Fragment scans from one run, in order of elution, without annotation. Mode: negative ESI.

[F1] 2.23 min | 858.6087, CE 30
high (over 33%):
784.578
mid (8 to 33%):
858.597; 327.231; 808.620; 737.540; 796.604
low (up to 8%):
739.516; 736.542

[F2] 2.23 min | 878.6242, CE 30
high (over 33%):
804.592
mid (8 to 33%):
878.634
low (up to 8%):
804.543

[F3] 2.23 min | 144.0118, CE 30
high (over 33%):
61.989

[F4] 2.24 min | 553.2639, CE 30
high (over 33%):
553.270
mid (8 to 33%):
300.065; 286.048; 442.091
low (up to 8%):
225.005; 428.097; 141.021; 111.002; 428.057; 256.072; 286.063; 155.066; 442.106; 428.076; 41.999; 551.531

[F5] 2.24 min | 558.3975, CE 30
high (over 33%):
457.317; 281.244
mid (8 to 33%):
162.030; 556.508; 280.253; 59.014; 175.063

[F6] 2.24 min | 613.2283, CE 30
high (over 33%):
613.232
mid (8 to 33%):
537.222
low (up to 8%):
581.203

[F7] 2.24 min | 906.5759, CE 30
high (over 33%):
856.577; 832.570; 832.636; 832.613
mid (8 to 33%):
754.573; 327.233; 828.600; 832.505; 906.565; 750.517; 811.527; 785.499; 743.523; 141.016
low (up to 8%):
811.504; 303.233; 528.337

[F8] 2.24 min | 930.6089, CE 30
high (over 33%):
856.579
mid (8 to 33%):
930.616; 327.233
low (up to 8%):
811.518

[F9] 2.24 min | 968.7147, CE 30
high (over 33%):
894.690
mid (8 to 33%):
968.708; 409.317; 856.583
low (up to 8%):
749.525; 779.569; 849.639; 856.552

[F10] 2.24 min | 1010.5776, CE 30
high (over 33%):
722.526; 968.752; 722.494; 752.540; 217.004
mid (8 to 33%):
144.014

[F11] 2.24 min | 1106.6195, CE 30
high (over 33%):
722.514
mid (8 to 33%):
750.532; 749.531
low (up to 8%):
752.551

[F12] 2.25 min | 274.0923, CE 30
high (over 33%):
152.037; 138.057
mid (8 to 33%):
109.028; 95.014; 138.021; 110.027; 92.015
low (up to 8%):
123.047; 94.031; 110.061; 120.010; 66.036; 42.000; 66.010; 124.044

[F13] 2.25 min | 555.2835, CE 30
high (over 33%):
555.286
low (up to 8%):
225.007

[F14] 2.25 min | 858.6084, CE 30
high (over 33%):
784.579
mid (8 to 33%):
858.613; 780.590; 327.232; 796.620
low (up to 8%):
808.598

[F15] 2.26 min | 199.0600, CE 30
high (over 33%):
59.017; 116.929; 183.011

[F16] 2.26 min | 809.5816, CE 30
high (over 33%):
752.557
mid (8 to 33%):
774.554; 303.240; 752.588; 724.523
low (up to 8%):
332.259; 774.566; 774.504; 331.271

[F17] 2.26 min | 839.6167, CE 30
high (over 33%):
765.533; 779.574
mid (8 to 33%):
750.542; 778.568; 301.217; 764.510
low (up to 8%):
776.561; 464.312; 303.234; 764.569; 302.220

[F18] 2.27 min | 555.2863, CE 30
high (over 33%):
555.287
low (up to 8%):
225.006

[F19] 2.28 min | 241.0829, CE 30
high (over 33%):
85.031; 59.013
mid (8 to 33%):
97.027

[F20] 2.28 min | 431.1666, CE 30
high (over 33%):
113.040; 59.014; 112.041
mid (8 to 33%):
126.058

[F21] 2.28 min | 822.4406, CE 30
high (over 33%):
748.542; 822.437
mid (8 to 33%):
748.507; 804.428
low (up to 8%):
301.224; 748.638; 446.307

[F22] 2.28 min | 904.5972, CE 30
high (over 33%):
830.575; 724.534; 830.547
mid (8 to 33%):
785.501; 830.601; 830.440; 904.606; 830.513; 722.540
low (up to 8%):
139.049; 327.233; 723.538; 301.209

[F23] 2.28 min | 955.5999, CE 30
high (over 33%):
722.513; 750.553
mid (8 to 33%):
781.585; 681.346
low (up to 8%):
653.321; 415.155; 955.612; 397.133; 699.346; 188.059

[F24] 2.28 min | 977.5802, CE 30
high (over 33%):
750.543
mid (8 to 33%):
673.357
low (up to 8%):
977.583

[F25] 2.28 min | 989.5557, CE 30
high (over 33%):
673.338; 929.550; 929.508
mid (8 to 33%):
653.328; 724.520; 275.198; 273.192
low (up to 8%):
196.060; 722.517; 301.218

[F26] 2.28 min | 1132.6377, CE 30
high (over 33%):
748.536
mid (8 to 33%):
722.516; 748.559
low (up to 8%):
750.519; 723.510

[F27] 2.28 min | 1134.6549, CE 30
high (over 33%):
750.542
mid (8 to 33%):
722.506; 749.537
low (up to 8%):
303.226

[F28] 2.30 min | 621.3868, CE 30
high (over 33%):
594.378; 621.391
low (up to 8%):
544.340; 562.351; 423.286

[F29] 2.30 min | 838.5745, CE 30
high (over 33%):
764.535
low (up to 8%):
838.583; 301.215; 778.579

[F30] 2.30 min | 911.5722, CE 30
high (over 33%):
722.516

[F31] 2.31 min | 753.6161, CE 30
high (over 33%):
303.233; 304.237
low (up to 8%):
466.318; 466.341; 751.194

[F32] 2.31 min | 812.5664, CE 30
high (over 33%):
738.511; 752.562; 812.568
mid (8 to 33%):
751.546
low (up to 8%):
753.569; 275.200; 785.548; 303.228

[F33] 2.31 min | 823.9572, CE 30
high (over 33%):
750.548

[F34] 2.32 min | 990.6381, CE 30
high (over 33%):
722.514
mid (8 to 33%):
674.348; 990.625; 673.352; 753.554; 751.560; 681.339; 930.545; 398.150; 720.490; 397.130; 416.141
low (up to 8%):
752.562

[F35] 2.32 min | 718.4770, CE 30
high (over 33%):
303.238; 301.214

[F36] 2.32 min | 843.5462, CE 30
high (over 33%):
769.559
mid (8 to 33%):
750.539
low (up to 8%):
768.554

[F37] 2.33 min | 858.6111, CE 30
high (over 33%):
784.579
mid (8 to 33%):
858.612; 327.233; 739.516

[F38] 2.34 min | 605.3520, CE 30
high (over 33%):
578.347; 490.327

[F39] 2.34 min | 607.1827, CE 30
high (over 33%):
531.164
mid (8 to 33%):
580.360; 563.198; 492.347; 503.172

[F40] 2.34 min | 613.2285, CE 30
high (over 33%):
613.231
mid (8 to 33%):
537.211
low (up to 8%):
581.214; 540.205; 581.184; 526.160

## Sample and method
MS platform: ABI Sciex 6600 TripleTOF
Preparation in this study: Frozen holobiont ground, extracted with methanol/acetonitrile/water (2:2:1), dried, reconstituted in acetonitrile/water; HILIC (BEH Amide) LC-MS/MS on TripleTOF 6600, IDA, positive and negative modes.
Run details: method: HILIC, negative mode; run type: pooled QC; sample source: holobiont; chromatography: HILIC; ACQUITY UPLC BEH Amide (100 x 2.1mm,1.7um); material: Holobiont
Dataset: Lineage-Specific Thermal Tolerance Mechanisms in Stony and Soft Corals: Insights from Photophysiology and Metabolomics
